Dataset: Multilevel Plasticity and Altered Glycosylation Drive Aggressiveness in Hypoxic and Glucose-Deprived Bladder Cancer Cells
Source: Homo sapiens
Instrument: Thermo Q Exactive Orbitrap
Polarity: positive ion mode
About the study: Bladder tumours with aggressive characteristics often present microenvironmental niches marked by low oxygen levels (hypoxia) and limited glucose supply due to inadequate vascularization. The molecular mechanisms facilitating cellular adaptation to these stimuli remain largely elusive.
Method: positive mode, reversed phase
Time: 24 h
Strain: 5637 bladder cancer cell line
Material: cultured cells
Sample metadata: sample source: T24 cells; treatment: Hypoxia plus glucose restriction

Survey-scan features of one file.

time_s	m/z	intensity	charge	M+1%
494	129.0528	3.8e4	-	-
495	355.2241	3.1e5	-	-
495	313.2347	1.6e5	-	-
495	335.2789	1.5e5	-	-
495	264.2532	1.4e5	-	-
495	303.2315	1.0e5	-	-
495	89.0604	8.2e4	-	-
497	185.1147	7.4e4	-	-
497	273.9548	5.6e4	-	-
497	181.1586	5.2e4	-	-
497	297.9832	3.8e4	-	-
498	372.7461	6.2e4	-	-
499	480.3448	1.1e5	-	-
499	123.0555	4.4e4	-	-
501	206.1904	1.6e5	-	-
501	121.0512	6.6e4	-	-
501	189.1102	5.5e4	-	-
501	235.2055	4.6e4	-	-
501	216.1747	4.3e4	-	-
501	141.1274	3.8e4	-	-
502	94.5473	1.5e5	-	-
502	91.0251	5.1e4	-	-
502	139.0808	4.6e4	-	-
502	289.2159	4.1e4	-	-
503	136.0049	9.3e4	-	-
503	157.1048	6.2e4	-	-
503	214.1261	4.5e4	-	-
503	219.1129	4.0e4	-	-
505	349.1621	9.9e4	-	-
505	381.1099	5.2e4	-	-
505	184.0732	4.7e4	-	-
505	116.0022	4.4e4	-	-
505	160.9870	4.3e4	-	-
506	206.1176	6.0e4	-	-
506	172.1526	5.9e4	-	-
506	101.0796	4.5e4	-	-
506	152.9472	4.4e4	-	-
506	149.1174	4.2e4	-	-
507	343.1539	2.6e5	1	19
507	421.2324	2.6e5	-	-
